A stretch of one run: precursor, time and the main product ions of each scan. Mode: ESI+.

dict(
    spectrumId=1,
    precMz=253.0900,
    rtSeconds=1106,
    peak_list={235.1246: 1000, 210.9121: 593, 195.0511: 415, 217.1870: 173, 207.1886: 172, 193.0529: 92, 169.0849: 78, 236.0219: 71, 191.0398: 64, 177.2176: 59, 151.0491: 57, 225.2099: 54, 175.1528: 47, 179.1769: 46, 125.0833: 45, 140.9761: 39, 137.1208: 38, 109.0906: 37, 197.0638: 37, 183.2034: 27, 161.0582: 27, 211.9920: 26, 149.0791: 25, 208.2213: 24, 167.0466: 24, 209.0994: 24, 127.0755: 21, 155.0290: 20, 165.0387: 19, 156.1857: 18, 121.1223: 17, 139.1595: 15, 135.0652: 14, 218.1346: 12, 196.0644: 11, 221.1930: 11}
)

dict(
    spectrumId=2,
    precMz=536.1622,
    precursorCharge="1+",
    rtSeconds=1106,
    peak_list={299.0604: 1000, 281.0498: 766, 149.0442: 574, 173.0799: 478, 415.0349: 460, 344.9748: 228, 184.0723: 209, 359.0270: 152, 167.0545: 117, 221.0833: 111, 223.0621: 100, 341.0162: 91, 364.2590: 88, 99.0436: 69, 326.9640: 60, 239.0937: 54, 266.2823: 50, 225.0415: 41, 129.0538: 35, 147.0650: 32, 476.8696: 30, 417.8549: 30, 355.0678: 29, 100.1118: 22, 503.1037: 20, 104.1067: 20, 281.2429: 11}
)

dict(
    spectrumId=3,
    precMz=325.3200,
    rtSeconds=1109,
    peak_list={307.2037: 1000, 289.2336: 177, 280.1954: 164, 282.9224: 112, 265.1478: 82, 179.2107: 66, 308.2159: 64, 267.2508: 59, 279.2663: 58, 123.0963: 45, 151.1939: 44, 149.1487: 43, 284.0287: 41, 293.1961: 39, 266.1606: 38, 249.0727: 37, 255.3024: 37, 121.0570: 36, 251.1669: 35, 261.2087: 34, 297.2587: 34, 205.2064: 31, 268.2261: 30, 109.1311: 25, 290.2378: 24, 281.2228: 24, 197.1472: 23, 111.1015: 22, 207.2065: 22, 183.1726: 22, 298.2638: 22, 211.2438: 21, 291.2045: 21, 187.0928: 21, 193.1073: 20, 171.1642: 20}
)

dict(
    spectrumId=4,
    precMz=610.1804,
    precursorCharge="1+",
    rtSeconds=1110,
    peak_list={285.0085: 1000, 355.0684: 705, 221.0834: 507, 299.0606: 432, 149.0442: 422, 281.0500: 246, 239.0940: 245, 400.9825: 212, 418.9941: 154, 344.9752: 148, 266.9977: 143, 184.0725: 130, 225.0418: 81, 167.0549: 74, 268.9776: 55, 415.0330: 46, 100.1119: 44, 326.9641: 39, 425.3251: 38, 339.0355: 25, 359.0299: 23, 185.0758: 21, 133.1757: 18, 429.0430: 17, 432.1743: 15, 265.1362: 14, 539.1199: 14, 219.0034: 14}
)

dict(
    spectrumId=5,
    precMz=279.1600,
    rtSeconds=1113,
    peak_list={205.0620: 1000, 261.1721: 278, 148.9599: 246, 223.0982: 67, 243.1531: 58, 237.1149: 39, 166.9971: 39, 219.1521: 33, 251.2159: 28, 179.0873: 26, 235.1697: 26, 233.2814: 23, 181.1147: 20, 159.1768: 19, 262.2570: 18, 147.0651: 17, 195.1584: 17, 165.1193: 17, 201.1821: 16, 221.2817: 15, 139.1155: 14, 113.0465: 13, 191.1347: 12, 163.0777: 11, 238.1439: 11, 151.1146: 11, 123.1252: 11, 215.2394: 11, 197.2346: 11, 150.1968: 10}
)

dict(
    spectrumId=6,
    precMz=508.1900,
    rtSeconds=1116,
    peak_list={463.0598: 1000, 445.1171: 603, 371.0940: 382, 490.3706: 169, 297.0266: 159, 367.2880: 140, 223.0509: 118, 489.4380: 100, 148.9437: 90, 491.2708: 74, 421.3414: 67, 167.0403: 55, 461.6838: 46, 445.7943: 29, 448.0842: 27, 447.4048: 21, 499.4396: 18, 449.2484: 18, 446.4512: 16, 366.2881: 16, 427.3445: 16, 460.4269: 15, 377.9828: 15, 480.3591: 13, 307.2496: 13, 435.0344: 12, 240.9826: 12, 132.9831: 12, 420.2895: 11, 280.9891: 11, 354.1838: 11, 298.0482: 10}
)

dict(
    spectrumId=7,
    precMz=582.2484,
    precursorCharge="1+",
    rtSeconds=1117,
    peak_list={433.1519: 1000, 377.0898: 631, 321.0275: 164, 244.9964: 71, 481.1278: 26, 147.0199: 22, 537.1903: 21, 184.0723: 17, 167.9795: 12, 421.2083: 10}
)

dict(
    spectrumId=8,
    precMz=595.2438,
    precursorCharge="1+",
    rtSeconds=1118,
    peak_list={184.0724: 1000, 185.0756: 155, 100.1118: 105, 291.3213: 70, 582.5189: 69, 330.2543: 63, 320.3797: 62, 284.8845: 60, 92.1283: 59, 590.1273: 58, 466.1041: 57, 107.9190: 54}
)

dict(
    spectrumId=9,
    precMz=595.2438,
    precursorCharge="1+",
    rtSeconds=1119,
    peak_list={577.5204: 1000, 184.0842: 466, 497.5385: 458, 535.3979: 452, 533.4313: 289, 559.2672: 289, 537.3949: 281, 576.5258: 268, 534.4943: 251, 496.3637: 219, 578.3427: 201, 454.4688: 199, 549.7233: 171, 560.1053: 164, 495.3837: 154, 532.2982: 154, 550.6848: 151, 518.9066: 146, 514.4624: 141, 195.1467: 138, 489.1338: 136, 391.2524: 130, 586.2540: 126, 339.2222: 125, 507.3923: 119, 501.3303: 115, 338.1915: 115, 587.2611: 115, 494.4470: 114, 453.5219: 109, 541.5721: 108, 423.3309: 108, 311.2650: 107, 530.4291: 107, 487.9660: 105, 563.5571: 99}
)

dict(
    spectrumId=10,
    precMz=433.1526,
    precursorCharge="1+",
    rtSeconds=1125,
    peak_list={377.0758: 1000, 320.8964: 257, 322.8941: 137, 245.0394: 93, 424.9021: 91, 415.3850: 79, 378.0835: 47, 279.1374: 40, 127.1207: 39, 289.2241: 38, 388.3044: 37, 414.4867: 31, 275.2350: 28, 141.0757: 28, 370.3376: 24, 335.1513: 22, 211.0255: 20, 416.2892: 20, 321.8470: 19, 269.0464: 18, 373.2928: 17, 359.2300: 16, 208.9557: 16, 369.2994: 15, 387.3713: 14, 345.2956: 14, 405.3527: 13}
)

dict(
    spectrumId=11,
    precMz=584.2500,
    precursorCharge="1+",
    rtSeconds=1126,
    peak_list={433.1516: 1000, 377.0897: 634, 321.0274: 139, 435.1574: 102, 244.9965: 53, 379.0945: 51, 434.1563: 49, 378.0921: 32, 133.0853: 29, 147.0195: 22, 539.1907: 18, 483.1212: 16, 100.1117: 14, 323.0312: 12, 322.0287: 10}
)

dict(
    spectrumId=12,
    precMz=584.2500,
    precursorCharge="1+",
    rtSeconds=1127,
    peak_list={433.1899: 1000, 539.2385: 218, 435.1849: 110, 567.5166: 87, 434.2212: 73, 566.2794: 25, 538.4448: 18, 377.1095: 13, 521.4969: 11}
)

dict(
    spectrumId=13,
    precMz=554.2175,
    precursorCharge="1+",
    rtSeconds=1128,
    peak_list={537.1202: 1000, 509.5383: 333, 491.4621: 275, 535.7540: 119, 494.2365: 109, 433.1963: 87, 493.3118: 76, 473.5219: 69, 537.9122: 65, 518.4290: 62, 413.3680: 57, 541.8906: 52, 327.3322: 49, 496.2045: 48, 424.3036: 46, 226.2013: 45, 164.1870: 36, 519.4110: 35, 255.2828: 35, 449.4471: 33, 511.4326: 32, 411.3649: 30, 339.3931: 27, 415.3503: 27, 393.3186: 26, 351.2681: 24, 391.3577: 24, 453.3270: 23, 451.5507: 23, 516.3794: 22, 392.2621: 22, 332.3181: 21, 481.2649: 21, 419.3911: 21, 357.3502: 21, 436.8485: 20}
)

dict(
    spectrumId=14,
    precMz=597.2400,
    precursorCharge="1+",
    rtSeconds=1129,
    peak_list={579.4731: 1000, 552.4352: 427, 534.5003: 383, 565.4626: 261, 578.6687: 260, 537.3233: 256, 456.3371: 229, 580.3890: 214, 536.4518: 180, 551.5794: 174, 515.1339: 158, 539.3922: 147, 533.5750: 139, 355.1817: 127, 538.3979: 123, 494.3179: 121, 561.2568: 121, 512.2053: 113, 251.0700: 110, 490.0974: 110, 412.4281: 102, 541.3562: 97, 467.5607: 96, 487.0045: 93, 455.3766: 90, 390.9993: 89, 430.0635: 84, 439.1920: 82, 441.4415: 82, 461.1699: 82, 520.6675: 80, 442.3484: 79, 451.2834: 78, 357.2357: 77, 219.1014: 76, 521.3160: 76}
)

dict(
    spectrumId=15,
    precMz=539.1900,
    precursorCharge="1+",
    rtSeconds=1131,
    peak_list={377.0847: 1000, 433.1374: 571, 483.1595: 424, 522.1913: 300, 521.4867: 139, 506.1454: 133, 379.1027: 117, 378.0932: 92, 435.1568: 64, 520.5281: 47, 481.3120: 40, 434.3271: 38, 482.5029: 37, 281.9998: 35, 479.1423: 34, 494.5236: 33, 184.0050: 24, 493.4050: 24, 398.3719: 20, 280.9991: 19, 284.0573: 16, 476.4009: 15, 321.0720: 15, 478.2028: 13, 501.3194: 13, 409.4104: 13, 348.3188: 12, 463.3116: 11, 421.3870: 11, 364.2741: 11, 283.0588: 11}
)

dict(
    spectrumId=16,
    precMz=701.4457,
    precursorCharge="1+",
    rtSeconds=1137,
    peak_list={683.3982: 1000, 684.4287: 555, 603.5549: 372, 516.3004: 353, 656.5814: 293, 607.4553: 290, 643.4882: 271, 625.3488: 257, 614.3419: 235, 583.1043: 212, 459.4146: 182, 488.1720: 181, 586.9364: 176, 560.5120: 174, 519.3823: 170, 399.3707: 168, 627.6434: 165, 499.4661: 158, 666.7861: 156, 411.2571: 147, 655.6792: 144, 531.4345: 133, 596.4766: 127, 534.3821: 127, 610.3721: 126, 417.3063: 122, 555.4216: 122, 567.5452: 120, 640.0558: 117, 645.4695: 117, 638.5090: 106, 536.5240: 105, 267.1994: 103, 669.3055: 103, 528.3959: 101, 291.1744: 100}
)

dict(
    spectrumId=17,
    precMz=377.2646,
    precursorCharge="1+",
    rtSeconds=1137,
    peak_list={321.0273: 1000, 147.0198: 968, 165.0303: 323, 175.0145: 205, 241.0611: 124, 377.2650: 100, 117.0096: 69, 239.0448: 43, 254.9807: 41, 231.0770: 25, 143.0850: 24, 223.0501: 18, 109.1009: 18, 123.1155: 16, 319.1943: 16, 119.0250: 11, 227.0441: 10, 305.8976: 10}
)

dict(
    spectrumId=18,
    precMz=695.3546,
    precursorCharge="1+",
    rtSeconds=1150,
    peak_list={677.4559: 1000, 662.5504: 542, 183.9689: 527, 678.5432: 340, 510.4679: 312, 663.6147: 251, 635.2184: 210, 597.6550: 203, 610.4551: 184, 632.5678: 167, 637.6047: 166, 661.5074: 154, 676.6574: 154, 565.5107: 151, 651.7778: 147, 621.5541: 140, 578.6141: 127, 574.3727: 123, 552.6421: 109, 645.5856: 101, 659.3265: 100, 493.4056: 95, 636.2122: 95, 501.2654: 93, 553.6169: 91, 511.3819: 91, 459.3670: 89, 650.5166: 85, 631.5442: 82, 607.4521: 82, 660.4707: 81, 577.0054: 75, 195.0921: 74, 551.7220: 74, 279.3409: 73, 522.3545: 71}
)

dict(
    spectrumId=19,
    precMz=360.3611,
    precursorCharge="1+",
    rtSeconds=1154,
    peak_list={240.2459: 1000, 360.3635: 702, 119.0453: 626, 242.2406: 214, 315.1489: 174, 342.2776: 68, 343.1369: 60, 297.2438: 53, 91.0435: 26, 241.0794: 23, 300.0362: 14, 117.0579: 13, 123.0395: 12, 282.2318: 11}
)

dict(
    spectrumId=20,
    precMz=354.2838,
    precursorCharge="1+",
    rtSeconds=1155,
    peak_list={103.0188: 1000, 175.0544: 744, 337.2422: 348, 266.9547: 167, 336.3413: 134, 309.2064: 47, 318.1406: 17, 119.0319: 16, 294.0235: 16, 296.1554: 13, 291.1995: 13, 335.3748: 12, 319.3898: 11}
)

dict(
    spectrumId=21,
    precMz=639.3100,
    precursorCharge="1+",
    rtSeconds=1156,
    peak_list={583.2459: 1000, 527.1831: 355, 582.2427: 279, 526.1807: 185, 639.3075: 126, 394.0879: 104, 184.0723: 92, 395.0894: 67, 338.0252: 41, 393.0850: 41, 471.1189: 40, 337.0215: 33, 525.1777: 32, 339.0275: 24, 470.1178: 22, 581.2367: 17, 219.1738: 11, 189.1616: 10}
)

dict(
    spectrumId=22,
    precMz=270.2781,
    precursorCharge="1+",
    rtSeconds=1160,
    peak_list={158.1164: 1000, 252.1494: 593, 253.2280: 257, 234.2656: 72, 224.2569: 60, 210.2302: 48, 225.2725: 46, 235.2468: 38, 127.1560: 36, 158.9685: 29, 139.0962: 26, 172.1340: 24, 195.0510: 23, 253.9418: 23, 179.1996: 23, 216.2106: 22, 121.0996: 20, 242.2076: 19, 207.0421: 19, 112.1130: 16, 164.2055: 14, 196.1491: 13, 181.1599: 13, 171.0213: 13, 211.1138: 12, 84.1104: 10}
)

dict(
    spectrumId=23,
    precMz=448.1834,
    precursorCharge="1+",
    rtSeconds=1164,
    peak_list={403.1139: 1000, 371.0702: 953, 432.1732: 218, 431.2474: 197, 385.2004: 173, 430.3279: 170, 290.1527: 135, 293.2930: 124, 289.1479: 115, 141.1193: 112, 429.4475: 69, 142.1353: 65, 329.1145: 62, 171.1260: 61, 294.3304: 61, 99.0592: 59, 308.1851: 57, 307.2266: 56, 367.2889: 55, 327.2134: 53, 318.2854: 50, 292.2354: 47, 403.8411: 43, 389.3099: 36, 157.0462: 34, 420.3471: 33, 295.2226: 31, 155.1138: 30, 343.1086: 28, 405.3015: 26, 111.0352: 25, 191.0649: 24, 390.3609: 24, 304.2686: 23, 369.2936: 23, 320.2827: 21}
)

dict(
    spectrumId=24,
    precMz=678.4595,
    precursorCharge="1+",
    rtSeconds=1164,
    peak_list={184.0722: 1000, 133.0851: 110, 291.2279: 69, 97.0641: 66, 617.3765: 55, 147.1002: 55, 532.6082: 51, 283.9410: 51, 229.0969: 49, 423.5068: 49, 123.9706: 47, 308.3040: 46, 159.0612: 46, 120.9816: 45, 132.1747: 45}
)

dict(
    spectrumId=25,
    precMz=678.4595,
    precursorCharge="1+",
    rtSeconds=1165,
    peak_list={620.4973: 1000, 660.5629: 136, 493.5087: 135, 661.5729: 115, 184.0522: 67, 580.6142: 45, 618.5698: 35, 621.3668: 30, 622.3114: 29, 615.5334: 27, 597.4965: 27, 619.3517: 27, 537.4352: 25, 633.6255: 23, 642.7750: 21, 590.6319: 19, 561.2465: 17, 659.4600: 17, 579.5017: 16, 307.3821: 16, 349.3733: 15, 341.3489: 15, 483.4623: 14, 460.5558: 13, 538.3323: 13, 195.0321: 12, 317.3822: 12, 593.2048: 12, 562.7381: 12, 646.5314: 12, 496.3553: 11, 635.6530: 11, 345.2717: 11, 656.9533: 11, 670.2659: 11, 408.2760: 11}
)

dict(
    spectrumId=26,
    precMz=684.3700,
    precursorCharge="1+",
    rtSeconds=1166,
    peak_list={583.2469: 1000, 359.0267: 924, 639.3082: 615, 341.0166: 592, 355.0683: 548, 221.0832: 439, 582.2441: 412, 429.0870: 365, 149.0443: 262, 225.0418: 258, 285.0087: 242, 299.0607: 147, 527.1780: 140, 281.0482: 112, 239.0947: 112, 400.9815: 112, 638.3146: 89, 526.1757: 85, 184.0734: 81, 167.0548: 73, 525.1662: 60, 581.2338: 60, 302.3562: 51, 117.1225: 51, 394.0873: 49, 680.4145: 48, 307.8157: 47, 141.1174: 44, 472.7765: 43}
)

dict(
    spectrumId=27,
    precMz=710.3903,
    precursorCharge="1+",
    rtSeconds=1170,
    peak_list={692.5029: 1000, 637.2476: 991, 525.4942: 417, 678.5043: 236, 623.4034: 212, 638.2911: 175, 665.8217: 174, 650.3046: 171, 569.0353: 163, 612.4723: 162, 647.5198: 152, 339.3820: 148, 660.4774: 142, 664.8478: 142, 628.5382: 138, 580.3529: 128, 428.6701: 123, 674.6509: 122, 667.0991: 105, 587.7701: 102, 693.2921: 97, 507.7047: 95, 496.5973: 86, 422.3933: 85, 205.2267: 74, 596.4944: 72, 581.3035: 71, 679.8347: 68, 435.7166: 66, 625.1858: 62, 639.4833: 62, 519.2676: 60, 592.5200: 58, 702.3911: 57, 609.2552: 56, 668.4585: 54}
)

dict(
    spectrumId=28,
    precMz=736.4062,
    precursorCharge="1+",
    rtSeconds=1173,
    peak_list={637.4556: 1000, 184.0752: 945, 718.5726: 709, 551.6077: 680, 185.0351: 282, 678.6116: 191, 717.5869: 167, 676.6672: 124, 638.5757: 123, 595.5547: 113, 704.5802: 107, 691.5248: 96, 701.5472: 89, 673.4932: 88, 651.4656: 88, 559.9257: 76, 695.2632: 70, 719.3467: 69, 373.2813: 60, 604.3553: 57, 395.2258: 55, 518.4624: 54, 501.5140: 53, 700.3645: 52, 565.1071: 50, 437.3347: 50, 497.4398: 46, 692.4386: 45, 703.5020: 45, 624.5596: 44, 575.6299: 41, 592.4904: 39, 466.2617: 38, 356.2716: 38, 572.5807: 38, 581.6989: 36}
)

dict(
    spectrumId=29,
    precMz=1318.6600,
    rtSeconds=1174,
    peak_list={1300.7721: 1000, 886.5267: 756, 1255.6365: 720, 1244.8776: 712, 605.1975: 662, 1262.4475: 566, 1182.7065: 548, 950.3451: 532, 1238.9049: 528, 1134.2866: 524, 432.4429: 518, 854.6682: 493, 1034.4667: 431, 1039.5474: 403, 621.8545: 390, 891.7153: 382, 682.2466: 346, 872.6558: 231, 323.2914: 218, 1242.1567: 218, 980.6226: 209, 742.5609: 188, 471.3335: 188, 396.2954: 137}
)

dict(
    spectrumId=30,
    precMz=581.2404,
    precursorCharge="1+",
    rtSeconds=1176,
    peak_list={525.1788: 1000, 581.2411: 909, 393.0857: 684, 337.0233: 539, 469.1165: 335, 526.1829: 213, 147.1166: 118, 239.0463: 117, 394.0891: 80, 470.1199: 53, 295.1089: 50, 338.0268: 47, 189.1634: 28, 413.0542: 26, 227.0462: 17, 283.1089: 17, 161.1322: 13, 163.0152: 12, 141.0696: 12, 133.1010: 12, 351.1718: 11, 148.1199: 10}
)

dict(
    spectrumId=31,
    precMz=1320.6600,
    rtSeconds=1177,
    peak_list={949.4869: 1000, 857.6460: 876, 1164.0972: 872, 1036.3904: 858, 948.3240: 605, 627.4529: 565, 544.3589: 549, 1287.0582: 453, 1303.5068: 340, 1109.6709: 242, 1017.5118: 214}
)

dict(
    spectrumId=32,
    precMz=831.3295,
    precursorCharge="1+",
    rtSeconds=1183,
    peak_list={195.0349: 1000, 116.9676: 457, 184.0720: 309, 526.1588: 107, 581.2334: 82, 527.1657: 76, 470.0986: 64, 469.0888: 59, 246.7583: 55, 279.7784: 54, 646.5335: 54, 653.2515: 48, 109.0666: 47, 164.1794: 46, 346.1396: 45, 799.6738: 45, 523.5107: 43, 429.7118: 41, 537.4053: 40, 154.0421: 38, 162.8765: 37, 156.1194: 35}
)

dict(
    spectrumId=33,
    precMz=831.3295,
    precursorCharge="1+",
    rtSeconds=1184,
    peak_list={194.9940: 1000, 813.6444: 153, 646.6020: 140, 645.6663: 129, 812.6786: 104, 659.4048: 60, 732.6161: 42, 743.7366: 34, 771.5223: 33, 786.4308: 28, 744.7927: 27, 733.6779: 26, 324.9755: 20, 785.5033: 17, 795.6593: 16, 745.9490: 15, 685.6085: 14, 184.0905: 13, 787.3132: 12, 794.8314: 12, 770.5204: 12, 815.2944: 10, 741.5172: 10}
)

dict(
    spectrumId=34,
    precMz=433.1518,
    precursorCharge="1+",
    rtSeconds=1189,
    peak_list={335.2148: 1000, 377.1100: 761, 321.0041: 284, 279.0988: 225, 271.2610: 126, 215.1151: 74, 322.9323: 70, 245.0184: 49, 415.3639: 49, 223.0513: 30, 159.0143: 24, 414.4276: 22, 279.8189: 20, 378.3380: 20, 127.1444: 20, 369.2302: 20, 275.2810: 16, 289.1306: 14, 243.1749: 14, 241.2607: 13, 388.3759: 12, 370.3382: 12, 322.0318: 12, 319.0726: 11, 210.9924: 11, 208.9376: 11, 336.3856: 10}
)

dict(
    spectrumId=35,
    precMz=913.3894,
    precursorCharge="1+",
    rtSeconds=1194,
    peak_list={895.6786: 1000, 659.3990: 659, 894.8344: 504, 881.7950: 460, 855.0898: 416, 887.4967: 397, 728.6510: 338, 826.5924: 319, 815.8286: 313, 868.9053: 274, 630.4266: 245, 871.1434: 225, 904.3116: 225, 862.5485: 224, 853.5681: 210, 882.7238: 185, 818.7147: 181, 685.6869: 180, 884.0365: 179, 825.7427: 176, 610.9315: 174, 283.1935: 164, 835.2865: 162, 637.6110: 158, 661.6230: 155, 694.6495: 150, 695.5844: 142, 653.5416: 140, 565.6595: 140, 551.5024: 135, 814.5328: 125, 866.7345: 121, 639.6078: 119, 617.6984: 118, 603.6959: 118, 449.1667: 116}
)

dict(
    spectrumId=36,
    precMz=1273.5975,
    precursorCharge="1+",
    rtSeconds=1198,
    peak_list={637.2982: 1000, 581.2753: 375, 525.1634: 168, 636.2999: 30, 638.3547: 23, 469.1686: 14}
)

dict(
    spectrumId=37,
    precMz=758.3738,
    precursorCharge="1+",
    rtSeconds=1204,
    peak_list={184.0722: 1000, 299.0604: 167, 359.0267: 122, 149.0441: 116, 281.0500: 115, 415.0350: 84, 341.0167: 79, 283.2612: 78, 221.0829: 77, 355.0688: 61, 225.0415: 47, 344.9747: 37, 167.0539: 30, 239.0928: 25, 124.9996: 25, 285.0064: 23, 429.0848: 16, 469.1149: 13, 534.8995: 12, 292.0136: 11, 525.1560: 11, 710.6893: 11, 157.8293: 10, 150.8197: 10, 282.1917: 10}
)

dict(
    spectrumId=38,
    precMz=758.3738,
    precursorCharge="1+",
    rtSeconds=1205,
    peak_list={503.1114: 1000, 280.9918: 855, 183.9660: 725, 429.0951: 494, 741.5947: 399, 740.5402: 343, 698.5223: 254, 283.2809: 178, 573.5756: 159, 699.4440: 152, 355.0511: 142, 340.9832: 92, 220.9868: 80, 676.2444: 79, 265.0851: 72, 700.4955: 70, 415.2283: 64, 683.4067: 60, 695.4868: 58, 616.5088: 53, 677.6780: 49, 637.3782: 45, 684.0571: 44, 723.6829: 43, 660.7213: 41, 673.1490: 39, 327.0158: 38, 356.0063: 37, 320.3139: 35, 712.1398: 34, 702.4275: 34, 591.4842: 34, 364.3903: 33, 504.3434: 32, 469.3660: 32, 392.2267: 31}
)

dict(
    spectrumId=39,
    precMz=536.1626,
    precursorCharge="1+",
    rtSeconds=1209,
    peak_list={299.0604: 1000, 281.0499: 704, 149.0441: 566, 415.0348: 389, 344.9748: 267, 184.0722: 176, 359.0270: 145, 221.0832: 122, 167.0546: 116, 223.0625: 98, 341.0164: 97, 326.9631: 72, 104.1066: 63, 239.0937: 62, 173.0797: 48, 225.0421: 45, 147.0646: 35, 417.8549: 27, 355.0674: 27, 100.1118: 22, 476.8701: 18, 364.2592: 13, 283.0282: 12, 297.0830: 10, 503.1046: 10}
)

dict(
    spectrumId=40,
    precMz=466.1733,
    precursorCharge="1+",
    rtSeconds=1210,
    peak_list={293.3016: 1000, 311.3116: 371, 294.3048: 256, 292.2992: 246, 447.3047: 140, 393.0840: 135, 310.3101: 97, 100.1115: 84, 448.3058: 76, 451.0994: 64, 449.1245: 61, 229.0589: 57, 237.8121: 49}
)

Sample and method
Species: Mus musculus
Instrument: LTQ Orbitrap Velos
Treatment: mock infection (PBS)
Method: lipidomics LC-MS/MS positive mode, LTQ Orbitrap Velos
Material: lung
Time: 1 days
Dataset: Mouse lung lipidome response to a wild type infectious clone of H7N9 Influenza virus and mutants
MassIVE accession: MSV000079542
